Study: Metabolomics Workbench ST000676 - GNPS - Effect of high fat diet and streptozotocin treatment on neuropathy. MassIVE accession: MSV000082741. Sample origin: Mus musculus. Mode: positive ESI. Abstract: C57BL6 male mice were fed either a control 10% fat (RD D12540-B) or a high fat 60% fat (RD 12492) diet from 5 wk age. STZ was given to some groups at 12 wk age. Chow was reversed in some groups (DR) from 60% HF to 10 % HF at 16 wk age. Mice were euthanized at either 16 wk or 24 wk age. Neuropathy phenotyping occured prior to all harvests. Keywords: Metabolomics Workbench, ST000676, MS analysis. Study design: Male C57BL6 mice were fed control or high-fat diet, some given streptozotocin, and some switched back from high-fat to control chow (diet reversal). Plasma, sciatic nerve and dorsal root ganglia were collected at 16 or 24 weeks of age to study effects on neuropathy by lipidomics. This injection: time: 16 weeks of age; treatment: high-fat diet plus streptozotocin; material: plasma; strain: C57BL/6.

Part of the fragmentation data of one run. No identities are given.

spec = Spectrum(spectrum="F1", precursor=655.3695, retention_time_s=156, ions=[(337.024, 2), (393.086, 2), (394.090, 2), (525.180, 5), (526.183, 11), (581.242, 11), (582.245, 31), (637.305, 6), (638.307, 100)])

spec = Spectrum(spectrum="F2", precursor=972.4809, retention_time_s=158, ions=[(581.241, 13), (582.246, 2), (637.305, 100), (638.310, 20), (654.331, 41), (655.335, 6), (972.479, 34)])

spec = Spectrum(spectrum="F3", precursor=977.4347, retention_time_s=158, ions=[(637.301, 2), (659.287, 100), (660.290, 14), (977.440, 100)])

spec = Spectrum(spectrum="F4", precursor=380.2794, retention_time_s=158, ions=[(60.082, 4), (102.129, 100), (149.023, 9), (181.089, 3), (251.048, 2), (321.213, 13), (345.189, 3), (363.311, 10), (363.338, 2)])

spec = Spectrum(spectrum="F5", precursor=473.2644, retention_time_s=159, ions=[(59.063, 15), (59.083, 1), (88.111, 1), (315.234, 1), (413.281, 1), (457.327, 2), (473.260, 100)])

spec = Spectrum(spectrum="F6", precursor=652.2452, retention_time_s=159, ions=[(184.073, 36), (185.076, 5), (579.229, 6), (633.277, 3), (635.288, 100), (643.333, 2), (644.333, 2)])

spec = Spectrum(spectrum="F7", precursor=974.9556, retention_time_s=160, ions=[(581.238, 11), (582.246, 2), (637.305, 100), (638.307, 21), (639.311, 6), (640.311, 3), (654.329, 26), (655.337, 5), (659.287, 69), (660.287, 11), (966.441, 5), (966.944, 2), (974.958, 80)])

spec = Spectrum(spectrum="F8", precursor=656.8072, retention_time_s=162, ions=[(525.184, 7), (527.186, 8), (581.241, 32), (582.243, 12), (583.248, 35), (584.249, 12), (616.177, 4), (637.306, 100), (638.305, 11), (639.312, 83), (640.315, 47), (648.294, 5), (654.332, 17), (656.809, 35)])

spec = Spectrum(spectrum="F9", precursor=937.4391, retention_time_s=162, ions=[(301.141, 41), (659.287, 99), (937.439, 100)])

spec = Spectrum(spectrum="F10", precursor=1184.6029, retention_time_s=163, ions=[(397.201, 5), (411.179, 2), (531.274, 100), (548.299, 12), (637.305, 11), (654.328, 6), (1184.600, 57)])

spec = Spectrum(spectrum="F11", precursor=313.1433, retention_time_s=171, ions=[(59.063, 5), (65.038, 6), (71.087, 2), (91.055, 69), (130.158, 4), (149.023, 100), (158.196, 3), (205.086, 26), (239.068, 4), (269.034, 4), (313.147, 68)])

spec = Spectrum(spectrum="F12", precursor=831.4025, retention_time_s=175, ions=[(301.139, 6), (553.253, 100), (831.407, 26)])

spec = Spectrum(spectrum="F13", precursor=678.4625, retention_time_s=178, ions=[(184.073, 15), (580.537, 1), (616.168, 1), (617.180, 5), (618.182, 31), (661.442, 1), (678.468, 100)])

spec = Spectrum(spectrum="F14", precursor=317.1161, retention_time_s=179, ions=[(102.094, 1), (128.955, 3), (213.049, 1), (216.950, 1), (256.964, 11), (257.251, 1), (257.976, 1), (258.249, 1), (258.255, 1), (264.217, 1), (282.258, 1), (300.256, 1), (300.294, 2), (317.115, 100)])

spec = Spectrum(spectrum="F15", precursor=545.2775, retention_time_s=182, ions=[(165.030, 3), (183.041, 12), (229.002, 30), (379.106, 10), (435.169, 100), (545.275, 56)])

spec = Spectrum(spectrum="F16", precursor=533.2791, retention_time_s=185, ions=[(119.086, 19), (120.087, 11), (121.094, 3), (133.064, 4), (134.071, 3), (263.123, 4), (264.126, 2), (265.132, 2), (308.119, 3), (399.204, 6), (412.183, 2), (413.192, 3), (473.335, 3), (533.281, 100)])

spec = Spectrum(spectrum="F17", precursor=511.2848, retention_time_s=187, ions=[(97.082, 2), (133.084, 3), (142.938, 35), (184.073, 4), (283.161, 2), (284.173, 3), (293.201, 4), (325.226, 3), (434.327, 2), (434.355, 2), (476.228, 7), (494.240, 11), (494.409, 14), (511.277, 100)])

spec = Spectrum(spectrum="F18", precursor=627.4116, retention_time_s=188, ions=[(59.061, 2), (219.173, 84), (240.904, 2), (301.143, 3), (567.232, 2), (610.376, 2), (616.167, 2), (627.416, 100)])

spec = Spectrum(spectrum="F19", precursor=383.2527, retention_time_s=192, ions=[(301.138, 15), (323.224, 100), (341.236, 6), (383.252, 72)])

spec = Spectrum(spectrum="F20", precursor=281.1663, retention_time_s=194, ions=[(121.028, 4), (122.030, 3), (123.033, 2), (149.022, 50), (150.026, 74), (151.028, 100), (205.085, 5), (206.088, 8), (207.090, 17), (281.166, 27)])

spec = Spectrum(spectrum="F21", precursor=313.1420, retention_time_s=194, ions=[(65.040, 3), (81.073, 3), (91.056, 80), (121.025, 3), (149.024, 100), (170.102, 4), (170.126, 10), (181.079, 7), (201.099, 5), (205.086, 22), (239.074, 6), (271.202, 11), (296.225, 11), (313.145, 75)])

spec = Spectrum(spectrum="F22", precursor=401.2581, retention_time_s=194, ions=[(161.135, 6), (292.272, 9), (312.303, 9), (323.228, 100), (324.237, 12), (341.089, 20), (341.247, 4), (343.196, 16), (345.247, 8), (360.224, 6), (383.235, 13), (383.261, 21), (383.314, 9), (384.303, 6)])

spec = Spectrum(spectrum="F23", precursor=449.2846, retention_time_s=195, ions=[(59.063, 22), (104.992, 8), (307.248, 3), (315.221, 5), (367.281, 100), (389.262, 24), (449.287, 43)])

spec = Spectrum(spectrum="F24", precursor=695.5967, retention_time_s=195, ions=[(350.305, 4), (351.309, 100), (580.537, 27), (635.491, 3), (695.596, 57)])

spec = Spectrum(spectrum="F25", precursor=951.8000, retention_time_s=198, ions=[(301.140, 10), (309.210, 3), (329.243, 7), (607.393, 18), (607.494, 6), (667.515, 100), (673.532, 6)])

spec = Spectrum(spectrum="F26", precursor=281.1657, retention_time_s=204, ions=[(121.028, 3), (122.030, 3), (123.033, 4), (149.023, 58), (150.026, 73), (151.027, 100), (205.084, 4), (206.088, 9), (207.088, 16), (281.163, 23)])

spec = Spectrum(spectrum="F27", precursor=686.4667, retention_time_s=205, ions=[(149.023, 30), (167.034, 8), (205.084, 9), (261.150, 3), (279.159, 32), (391.282, 100), (408.309, 4), (686.466, 12)])

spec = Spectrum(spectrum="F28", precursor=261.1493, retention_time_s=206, ions=[(98.975, 100), (99.983, 6), (140.003, 34), (141.000, 30), (158.992, 24), (159.066, 32), (160.032, 56), (184.102, 17), (200.968, 9), (201.025, 36), (201.054, 67), (201.065, 54), (208.108, 27), (244.166, 99)])

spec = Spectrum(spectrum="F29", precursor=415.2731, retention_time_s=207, ions=[(59.062, 1), (88.118, 1), (119.085, 13), (133.065, 1), (135.083, 2), (137.070, 1), (281.141, 2), (301.141, 1), (302.134, 1), (303.146, 4), (355.258, 9), (397.276, 1), (397.302, 2), (415.273, 100)])

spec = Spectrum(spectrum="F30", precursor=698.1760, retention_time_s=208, ions=[(521.112, 2), (521.140, 7), (521.167, 2), (579.151, 5), (594.169, 20), (637.310, 5), (637.343, 3), (638.161, 100), (638.311, 43), (638.362, 2), (656.164, 15), (656.193, 4), (698.179, 84)])

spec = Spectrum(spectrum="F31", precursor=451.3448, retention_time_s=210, ions=[(59.063, 32), (60.063, 13), (60.082, 5), (149.026, 1), (173.074, 4), (173.085, 1), (301.145, 5), (362.994, 3), (433.319, 3), (433.366, 3), (434.161, 2), (451.348, 100)])

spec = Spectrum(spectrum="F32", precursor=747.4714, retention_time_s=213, ions=[(177.087, 6), (276.101, 10), (400.143, 5), (438.198, 8), (456.211, 8), (506.167, 6), (506.191, 29), (562.258, 39), (600.309, 12), (618.315, 100), (674.362, 20), (674.389, 20), (730.437, 25), (747.473, 83)])

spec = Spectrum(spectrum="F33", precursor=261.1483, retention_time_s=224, ions=[(88.115, 12), (98.975, 100), (99.980, 56), (102.093, 17), (110.106, 4), (140.001, 29), (158.012, 16), (158.995, 8), (159.011, 5), (160.007, 39), (201.027, 29), (201.060, 6), (220.094, 12), (220.113, 12)])

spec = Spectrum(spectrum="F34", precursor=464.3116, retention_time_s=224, ions=[(74.097, 50), (83.049, 3), (181.023, 8), (181.033, 2), (343.015, 3), (404.354, 5), (423.317, 18), (447.286, 100), (464.318, 37)])

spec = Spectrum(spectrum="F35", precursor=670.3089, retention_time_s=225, ions=[(541.159, 7), (597.217, 16), (653.277, 100), (653.364, 5), (670.308, 26)])

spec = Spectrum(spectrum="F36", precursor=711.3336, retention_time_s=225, ions=[(59.063, 8), (219.175, 2), (320.285, 1), (321.244, 1), (413.248, 4), (413.268, 3), (413.283, 4), (414.258, 2), (414.278, 4), (651.113, 2), (651.146, 1), (651.312, 3), (693.171, 1), (711.334, 100)])

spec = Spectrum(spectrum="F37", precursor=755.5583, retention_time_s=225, ions=[(126.021, 4), (337.252, 6), (355.264, 6), (462.265, 29), (480.278, 100), (498.289, 54), (738.529, 42), (755.558, 53)])

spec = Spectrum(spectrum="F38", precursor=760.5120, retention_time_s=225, ions=[(148.001, 4), (219.175, 2), (484.253, 2), (502.256, 16), (519.194, 3), (520.267, 17), (525.270, 1), (575.263, 1), (631.313, 6), (687.406, 2), (742.495, 2), (742.520, 1), (743.462, 2), (760.511, 100)])

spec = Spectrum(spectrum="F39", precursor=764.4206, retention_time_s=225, ions=[(184.079, 1), (462.279, 2), (480.277, 2), (485.341, 1), (546.262, 3), (579.524, 10), (579.557, 3), (581.404, 1), (581.431, 1), (616.208, 1), (617.186, 6), (705.384, 2), (705.424, 1), (764.416, 100)])

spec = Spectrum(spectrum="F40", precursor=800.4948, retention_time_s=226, ions=[(59.063, 4), (149.024, 9), (150.027, 3), (167.033, 4), (168.035, 3), (184.073, 4), (279.160, 4), (391.283, 31), (392.287, 43), (393.289, 28), (410.309, 3), (666.262, 3), (740.492, 3), (800.502, 100)])

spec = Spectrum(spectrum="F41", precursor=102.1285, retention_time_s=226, ions=[(60.047, 100), (60.083, 18), (102.127, 65)])

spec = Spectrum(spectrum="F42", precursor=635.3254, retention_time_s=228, ions=[(163.109, 1), (219.172, 3), (223.044, 1), (271.202, 3), (335.174, 1), (361.089, 2), (467.141, 6), (500.151, 1), (523.198, 12), (579.261, 16), (618.186, 2), (618.431, 1), (626.986, 1), (635.324, 100)])

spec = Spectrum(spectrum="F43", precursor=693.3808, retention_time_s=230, ions=[(59.063, 3), (184.069, 3), (301.141, 27), (302.144, 33), (303.147, 16), (347.241, 5), (413.266, 46), (414.267, 100), (415.271, 82), (633.166, 6)])

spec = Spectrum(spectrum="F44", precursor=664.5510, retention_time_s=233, ions=[(179.104, 3), (255.212, 5), (274.263, 2), (283.244, 4), (301.256, 3), (325.253, 5), (335.240, 6), (353.246, 46), (371.258, 32), (389.269, 78), (407.278, 100), (647.528, 12), (664.550, 67)])

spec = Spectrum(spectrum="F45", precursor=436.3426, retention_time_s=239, ions=[(113.129, 3), (149.022, 33), (167.033, 8), (217.051, 5), (261.050, 4), (261.150, 3), (279.149, 4), (279.166, 3), (377.136, 4), (391.284, 47), (419.303, 4), (419.327, 3), (419.379, 4), (436.340, 100)])

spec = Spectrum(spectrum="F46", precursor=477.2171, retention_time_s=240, ions=[(117.008, 4), (147.020, 4), (165.029, 10), (183.041, 16), (229.002, 43), (361.101, 5), (379.103, 11), (417.154, 8), (417.175, 4), (435.164, 100), (477.215, 52)])

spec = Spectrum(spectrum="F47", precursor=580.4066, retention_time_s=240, ions=[(119.085, 9), (125.002, 2), (184.072, 100), (301.139, 75), (302.145, 71), (413.264, 3), (562.422, 11), (563.375, 21), (563.414, 3), (578.601, 4)])

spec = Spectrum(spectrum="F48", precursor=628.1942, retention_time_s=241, ions=[(207.032, 4), (223.062, 23), (266.997, 8), (267.012, 4), (281.050, 19), (297.083, 6), (341.018, 15), (355.070, 81), (371.102, 100), (429.086, 17), (445.120, 29), (593.170, 5), (611.306, 9), (628.193, 89)])

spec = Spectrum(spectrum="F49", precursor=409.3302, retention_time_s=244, ions=[(57.075, 1), (71.087, 3), (113.133, 1), (114.137, 2), (149.023, 53), (150.026, 25), (167.035, 7), (168.038, 5), (261.152, 2), (279.159, 3), (280.164, 4), (392.287, 43), (409.330, 100)])

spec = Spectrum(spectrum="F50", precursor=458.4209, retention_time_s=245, ions=[(88.113, 100), (153.019, 7), (315.181, 5), (335.326, 16), (353.328, 7), (353.343, 8), (357.325, 8), (397.361, 5), (398.296, 7), (398.344, 7), (423.330, 10), (423.378, 6), (441.346, 71), (458.419, 73)])

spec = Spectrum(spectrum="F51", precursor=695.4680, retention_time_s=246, ions=[(219.174, 31), (242.112, 3), (579.533, 2), (580.537, 100), (678.442, 12), (678.468, 6), (695.475, 42)])

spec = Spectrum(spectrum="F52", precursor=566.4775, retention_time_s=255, ions=[(88.113, 39), (133.094, 3), (149.137, 2), (369.354, 65), (415.271, 7), (415.302, 4), (419.356, 6), (464.392, 4), (507.231, 4), (531.477, 5), (549.352, 5), (549.398, 3), (549.477, 5), (566.478, 100)])

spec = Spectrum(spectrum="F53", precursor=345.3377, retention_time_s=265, ions=[(98.984, 21), (174.994, 12), (216.022, 6), (253.255, 6), (262.976, 9), (285.184, 13), (309.245, 14), (327.270, 5), (328.084, 100), (328.144, 8), (328.191, 9), (328.986, 5), (329.007, 44), (345.336, 10)])

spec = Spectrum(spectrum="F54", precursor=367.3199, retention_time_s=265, ions=[(88.112, 85), (89.116, 33), (322.307, 5), (367.318, 100)])

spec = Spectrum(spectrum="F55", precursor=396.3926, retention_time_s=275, ions=[(59.062, 100), (118.124, 4), (295.185, 8), (361.136, 5), (396.398, 91)])

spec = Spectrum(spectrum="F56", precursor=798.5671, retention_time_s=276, ions=[(149.023, 11), (167.034, 4), (184.072, 9), (261.149, 2), (279.159, 5), (391.284, 81), (408.314, 3), (780.556, 30), (798.565, 100)])

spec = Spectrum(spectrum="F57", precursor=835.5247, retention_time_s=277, ions=[(219.174, 8), (220.177, 1), (280.094, 2), (391.287, 1), (544.266, 4), (566.248, 2), (594.273, 2), (650.329, 2), (706.382, 9), (715.465, 1), (762.437, 12), (800.512, 2), (818.495, 25), (835.530, 100)])

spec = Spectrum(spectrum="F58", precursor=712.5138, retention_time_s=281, ions=[(88.112, 29), (89.115, 5), (184.070, 7), (414.277, 6), (643.278, 8), (644.287, 37), (651.081, 5), (652.132, 11), (652.872, 5), (668.307, 5), (694.357, 7), (694.379, 5), (695.378, 4), (712.520, 100)])

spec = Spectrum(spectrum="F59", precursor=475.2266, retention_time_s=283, ions=[(147.019, 7), (147.117, 2), (148.022, 2), (149.024, 3), (165.034, 3), (306.036, 2), (307.036, 3), (362.098, 3), (363.098, 8), (418.162, 26), (419.163, 100), (475.225, 67)])

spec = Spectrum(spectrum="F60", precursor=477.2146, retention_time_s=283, ions=[(213.165, 4), (215.143, 7), (223.052, 12), (243.175, 4), (271.205, 14), (279.113, 25), (305.033, 13), (335.177, 47), (361.095, 36), (417.159, 100), (477.216, 7)])
